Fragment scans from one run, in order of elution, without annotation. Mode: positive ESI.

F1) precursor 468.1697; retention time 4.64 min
130.0373 / 5
135.0768 / 5
137.0938 / 5
176.0669 / 5
189.0960 / 7
197.0524 / 6
234.1431 / 16
235.1465 / 8
248.0266 / 5
251.1795 / 5
253.1479 / 6
257.0949 / 5
301.1453 / 5
303.1270 / 4
304.1914 / 6
311.1784 / 6
322.1969 / 5
330.1924 / 5
353.6508 / 7
386.2292 / 5
388.1789 / 6
392.0695 / 5
407.2276 / 6
452.2575 / 4
465.2326 / 9
466.2314 / 100

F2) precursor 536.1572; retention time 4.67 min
119.0813 / 50
128.9506 / 42
160.0356 / 84
201.0865 / 47
202.0950 / 84
208.9837 / 46
213.1258 / 46
226.9546 / 54
231.1704 / 44
236.1216 / 49
241.0851 / 51
243.0974 / 42
252.1581 / 56
280.1252 / 47
318.1241 / 42
324.8311 / 45
330.2143 / 42
332.2603 / 42
336.1413 / 51
336.1705 / 42
342.1653 / 42
355.1523 / 100
357.1658 / 51
389.8588 / 48
427.0164 / 45
453.1680 / 54
468.2773 / 45
534.2515 / 57

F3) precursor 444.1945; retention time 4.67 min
129.0472 / 12
147.0218 / 15
156.1359 / 15
161.0898 / 8
175.1064 / 9
187.0633 / 11
199.0896 / 11
203.1066 / 8
211.0849 / 13
212.1625 / 13
212.1944 / 8
214.0912 / 14
217.0627 / 9
231.1734 / 8
253.0942 / 8
271.1128 / 13
272.1088 / 18
274.1004 / 8
288.9146 / 13
289.0364 / 8
425.2051 / 8
426.2393 / 100
426.3300 / 10
427.2414 / 41
428.2402 / 17
429.2493 / 11
441.3040 / 9
442.2684 / 12

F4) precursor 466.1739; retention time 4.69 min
97.0626 / 25
107.9635 / 28
111.0784 / 32
158.9656 / 23
234.1453 / 100
235.1476 / 66
255.2260 / 30
261.1565 / 28
288.0396 / 31
311.1929 / 32
312.1870 / 35
317.2061 / 31
329.1925 / 26
330.2073 / 24
342.1803 / 31
371.1532 / 26
382.1504 / 31
385.0849 / 35
385.2351 / 27
387.2432 / 25
392.0583 / 25
425.2752 / 24
448.2220 / 26
449.5457 / 31
450.7784 / 31
454.2024 / 31
462.9883 / 24
464.2529 / 52

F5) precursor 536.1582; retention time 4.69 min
123.0857 / 38
143.0872 / 39
160.0355 / 64
173.1357 / 34
175.0311 / 36
181.9904 / 30
186.0688 / 32
187.0770 / 40
201.0884 / 30
205.0674 / 37
241.0810 / 41
242.0873 / 31
263.1926 / 56
274.0249 / 41
282.1839 / 36
284.0855 / 32
290.1152 / 45
354.8797 / 33
355.1461 / 55
356.1604 / 35
386.8478 / 33
458.8533 / 30
466.2351 / 30
466.3723 / 38
476.2119 / 37
506.2485 / 31
533.2388 / 33
534.2424 / 100

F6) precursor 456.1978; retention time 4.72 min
123.0439 / 7
128.0329 / 7
130.0195 / 8
149.9630 / 9
155.0305 / 12
156.0914 / 8
167.1127 / 8
185.0092 / 8
187.1616 / 7
200.0506 / 10
220.0511 / 8
226.0476 / 7
237.1910 / 9
266.2033 / 7
309.1957 / 8
322.9481 / 8
346.1856 / 10
377.1236 / 8
378.2169 / 7
381.9952 / 8
406.2253 / 7
408.2048 / 7
423.2797 / 7
424.2244 / 100
425.2290 / 18
426.2195 / 18
427.2222 / 16
454.1858 / 7

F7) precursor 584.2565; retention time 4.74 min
131.1131 / 39
161.0627 / 31
179.1112 / 29
194.0729 / 33
209.1049 / 28
220.9346 / 32
223.0215 / 34
230.9289 / 31
270.0053 / 30
274.1461 / 74
276.9677 / 30
308.1192 / 33
309.2028 / 31
314.1345 / 36
318.1214 / 33
344.1904 / 100
408.2129 / 38
411.2052 / 31
426.1583 / 36
426.8897 / 32
432.2424 / 39
438.2613 / 30
456.2406 / 41
466.2181 / 34
468.1620 / 29
510.1603 / 32
528.7568 / 31
582.3030 / 33

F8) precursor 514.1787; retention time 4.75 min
128.0656 / 11
129.0675 / 15
129.0842 / 12
144.0648 / 10
145.0983 / 10
154.0949 / 10
158.0713 / 14
159.0805 / 10
184.1334 / 10
186.0675 / 14
187.0663 / 10
201.0907 / 100
202.0927 / 21
203.0923 / 9
225.1004 / 11
226.9483 / 9
267.0806 / 9
270.9805 / 12
294.1128 / 9
304.9526 / 9
318.0930 / 8
398.8682 / 9
421.2068 / 9
439.1615 / 9
493.9375 / 12
511.2619 / 8
512.2523 / 16
512.2949 / 35

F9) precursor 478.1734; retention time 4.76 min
478.2333 / 100

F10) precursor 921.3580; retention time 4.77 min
158.9604 / 5
200.9567 / 5
234.1462 / 10
466.2310 / 100
467.2321 / 28
468.2270 / 31
469.2322 / 7
478.2326 / 46
479.2387 / 27
480.2278 / 16
481.2305 / 7
677.9734 / 6

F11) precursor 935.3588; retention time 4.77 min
478.2320 / 100
479.2322 / 38
480.2310 / 48
481.2308 / 11

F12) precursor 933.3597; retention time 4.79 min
478.2309 / 100
479.2328 / 32
480.2292 / 35
481.2292 / 9

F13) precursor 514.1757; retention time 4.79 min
130.0735 / 12
145.0619 / 10
146.0701 / 10
151.1270 / 8
153.0680 / 8
158.0726 / 23
159.0795 / 7
161.0214 / 7
164.0654 / 9
174.1027 / 8
175.0386 / 8
183.0823 / 14
186.0675 / 17
200.0957 / 11
201.0893 / 100
201.1794 / 7
202.0939 / 10
203.0928 / 8
296.1593 / 12
298.0181 / 8
298.1967 / 8
377.9488 / 7
389.2574 / 8
425.2415 / 7
476.2369 / 8
477.7187 / 8
484.2467 / 8
506.8026 / 8

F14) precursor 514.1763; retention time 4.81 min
115.0512 / 6
141.0675 / 6
142.0747 / 6
145.0618 / 12
150.1355 / 7
157.0625 / 10
158.0681 / 12
159.0781 / 9
162.0581 / 6
173.0926 / 12
186.0671 / 11
201.0898 / 100
202.0910 / 18
211.0941 / 6
214.0355 / 6
293.1536 / 6
294.9312 / 6
296.1284 / 6
341.0945 / 6
380.6689 / 8
399.1909 / 6
431.1246 / 7
444.2322 / 7
450.2324 / 6
476.2086 / 6
497.4352 / 7
512.2593 / 9
512.3101 / 9

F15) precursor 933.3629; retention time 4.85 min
478.2327 / 100
479.2360 / 29
480.2313 / 35
481.2317 / 7

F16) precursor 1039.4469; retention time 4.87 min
302.1890 / 7
365.1971 / 5
365.2960 / 5
371.1797 / 5
478.2420 / 13
478.3163 / 5
479.2283 / 11
575.8605 / 5
579.1741 / 5
584.1022 / 5
584.3284 / 100
584.5687 / 6
585.3330 / 35
585.4253 / 5
586.3408 / 13
589.2202 / 8
658.0718 / 5
806.8353 / 5
952.7036 / 6
994.6777 / 5
997.1266 / 6
999.1696 / 5

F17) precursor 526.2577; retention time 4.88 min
133.0864 / 66
169.1221 / 69
177.1087 / 65
188.1125 / 60
221.1590 / 71
236.0941 / 63
246.0940 / 75
261.2464 / 66
263.1279 / 83
274.1400 / 63
311.1190 / 58
313.0135 / 82
336.1706 / 69
357.0944 / 68
375.2234 / 68
390.2479 / 63
402.1406 / 62
405.2508 / 63
412.2461 / 69
416.9253 / 80
447.2744 / 62
448.8960 / 69
452.2198 / 60
465.1224 / 65
466.9780 / 62
475.7384 / 82
523.1707 / 63
524.2551 / 100

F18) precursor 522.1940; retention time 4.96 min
140.9247 / 87
164.1064 / 63
166.1184 / 59
177.1060 / 65
184.1321 / 80
186.0876 / 62
200.0889 / 55
222.9884 / 61
223.1262 / 70
236.9172 / 62
237.1438 / 54
289.8386 / 54
296.8997 / 86
311.0031 / 55
325.2758 / 63
344.1983 / 100
350.2319 / 54
361.2269 / 61
361.2504 / 54
374.2180 / 61
390.2313 / 62
396.2173 / 70
398.2755 / 61
399.3961 / 56
445.2693 / 54
489.3219 / 63
492.2333 / 62
520.2992 / 73

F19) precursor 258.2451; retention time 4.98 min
93.0741 / 66
103.0769 / 52
135.9711 / 41
141.0571 / 58
149.1282 / 98
154.9870 / 52
159.1311 / 46
161.1303 / 41
163.1495 / 48
165.0892 / 68
167.1382 / 56
179.9597 / 35
189.1637 / 100
196.9688 / 52
198.1266 / 41
207.1739 / 61
215.0794 / 61
219.0691 / 48
219.0921 / 54
219.2105 / 47
233.1046 / 44
237.1103 / 56
237.1992 / 55
245.9693 / 53
256.2269 / 47
256.2664 / 81
256.2907 / 96

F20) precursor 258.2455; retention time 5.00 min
97.9920 / 44
110.0637 / 41
117.1181 / 35
119.0792 / 50
133.0979 / 42
135.0539 / 40
135.1127 / 38
141.0287 / 52
146.1257 / 49
158.8903 / 39
162.0484 / 42
162.1345 / 35
165.0790 / 100
179.9588 / 49
189.0552 / 36
189.1565 / 45
190.1731 / 53
194.0810 / 42
197.1113 / 45
197.1336 / 37
201.0782 / 36
203.0920 / 38
207.1741 / 46
214.9802 / 40
217.9545 / 47
218.9543 / 43
220.1395 / 56
256.2637 / 46

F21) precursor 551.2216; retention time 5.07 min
134.9985 / 23
179.0845 / 18
213.1667 / 21
231.1798 / 19
251.1610 / 21
261.1406 / 18
294.1228 / 19
322.1726 / 16
339.2130 / 22
369.1658 / 16
371.1994 / 19
383.1815 / 20
384.1770 / 25
385.1827 / 23
407.8510 / 22
439.2238 / 15
448.2669 / 20
451.2545 / 21
461.1835 / 16
463.8880 / 16
466.2780 / 20
476.2440 / 18
509.8634 / 19
519.2603 / 17
533.2911 / 18
536.0378 / 17
548.2579 / 100
549.2710 / 41

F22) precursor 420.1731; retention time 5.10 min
105.0702 / 39
107.0311 / 43
151.0370 / 36
162.0638 / 47
174.0770 / 54
185.0201 / 37
189.8716 / 50
195.1359 / 48
239.1216 / 50
254.0939 / 97
255.1690 / 45
277.2199 / 37
285.9467 / 40
295.2296 / 41
308.8705 / 39
341.1949 / 42
343.1566 / 49
345.2359 / 23
354.9100 / 44
355.1312 / 40
359.1734 / 35
381.2295 / 34
381.3150 / 44
381.4626 / 43
382.2480 / 51
418.2195 / 100
418.3817 / 44

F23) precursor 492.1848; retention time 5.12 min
128.0328 / 33
137.1291 / 37
148.0854 / 32
148.1169 / 38
158.9632 / 71
196.9802 / 38
232.1307 / 35
232.1640 / 34
234.9524 / 32
256.1010 / 32
285.1296 / 37
288.9151 / 46
290.1345 / 100
305.0637 / 35
328.9253 / 40
331.0650 / 34
348.8858 / 35
352.1724 / 48
355.1424 / 31
367.6581 / 36
377.1689 / 35
384.1720 / 33
413.2604 / 34
420.9536 / 35
426.0349 / 38
429.9329 / 36
490.2228 / 62
490.2670 / 33

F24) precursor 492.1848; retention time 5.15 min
105.0661 / 75
119.0880 / 100
170.0862 / 64
185.2258 / 85
189.0910 / 59
198.9342 / 66
206.1261 / 63
226.9579 / 78
254.0895 / 86
273.1365 / 61
275.1620 / 83
288.1918 / 61
299.0055 / 73
346.1906 / 85
348.3806 / 64
352.1601 / 64
353.1636 / 61
354.1554 / 80
355.7426 / 68
356.8956 / 68
363.2119 / 78
367.1700 / 64
414.0788 / 64
445.1609 / 75
456.2701 / 71
463.1898 / 59
467.1507 / 61
490.5867 / 70

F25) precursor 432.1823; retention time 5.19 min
132.0787 / 4
134.0595 / 8
149.0854 / 8
156.0792 / 4
158.9697 / 5
163.1016 / 4
164.1053 / 100
165.1094 / 17
175.1526 / 5
226.9486 / 6
243.1323 / 4
248.1247 / 7
250.1755 / 4
270.1234 / 4
274.1432 / 41
275.1450 / 7
275.7079 / 4
292.1538 / 8
293.1642 / 5
300.2493 / 4
350.0655 / 4
404.2393 / 41
404.3233 / 4
405.2496 / 18
416.2951 / 4
429.7191 / 4

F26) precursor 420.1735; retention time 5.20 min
127.1498 / 70
166.0831 / 70
238.9220 / 64
254.0934 / 71
256.0887 / 73
277.2155 / 100
325.1513 / 70
325.2051 / 68
351.1385 / 77
367.1096 / 88
398.2371 / 88
401.2405 / 71
417.1460 / 64
417.3085 / 77

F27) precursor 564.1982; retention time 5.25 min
100.1290 / 9
113.0988 / 9
134.0572 / 8
137.0548 / 7
164.1060 / 67
165.1075 / 17
212.0908 / 8
239.1004 / 8
242.2830 / 7
274.1389 / 32
277.1801 / 7
288.8378 / 9
294.9464 / 7
349.0574 / 7
374.8932 / 8
382.1708 / 14
404.2415 / 11
405.2405 / 8
432.2370 / 100
433.2429 / 39
434.2557 / 8
463.2934 / 10
480.2858 / 9
518.2538 / 9
538.8433 / 9
545.3234 / 18
547.3314 / 8
548.3345 / 8

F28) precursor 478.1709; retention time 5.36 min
132.9927 / 67
223.1319 / 64
230.9837 / 82
265.3054 / 69
269.0944 / 72
271.1218 / 54
282.1613 / 57
288.9259 / 70
318.9138 / 54
351.0678 / 63
354.9632 / 54
355.1881 / 61
357.1671 / 61
363.1840 / 73
365.1871 / 66
399.2266 / 55
416.2242 / 54
427.2071 / 69
435.3471 / 57
441.3206 / 58
445.7834 / 63
447.2087 / 64
475.1761 / 57
475.2065 / 63
475.3235 / 63
475.3669 / 57
476.1438 / 63
476.2320 / 100

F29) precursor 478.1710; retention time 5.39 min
135.0171 / 32
143.0802 / 27
223.1494 / 31
251.1203 / 27
266.0379 / 42
294.9255 / 35
334.2188 / 29
337.1972 / 38
343.2179 / 100
349.0757 / 38
363.1850 / 30
364.2025 / 46
369.0905 / 29
371.0311 / 32
381.8632 / 31
390.1740 / 27
398.1852 / 36
398.9915 / 36
409.1342 / 27
415.2500 / 27
428.5111 / 30
432.7971 / 29
442.2526 / 36
442.3405 / 33
450.2427 / 38
456.1940 / 27
462.1972 / 30
476.2432 / 50

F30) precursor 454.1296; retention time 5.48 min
91.0564 / 32
155.0279 / 37
161.0927 / 30
161.1255 / 31
202.1663 / 31
209.0705 / 29
220.1192 / 30
224.1582 / 29
254.0901 / 100
256.0843 / 50
328.2656 / 39
350.1808 / 38
362.1664 / 33
373.3036 / 34
377.2582 / 29
402.8881 / 45
405.1637 / 48
407.7390 / 29
408.2052 / 29
409.2309 / 31
413.9659 / 28
424.2344 / 58
426.2202 / 29
434.2574 / 33
438.2534 / 38
440.2508 / 29
447.1241 / 30
452.1647 / 52

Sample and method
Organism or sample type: Cyanobacteria
MS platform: maXis
Preparation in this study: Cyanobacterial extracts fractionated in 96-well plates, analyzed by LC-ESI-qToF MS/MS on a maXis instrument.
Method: LC-ESI-qToF MS/MS, maXis
Data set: Cyanobacteria
Repository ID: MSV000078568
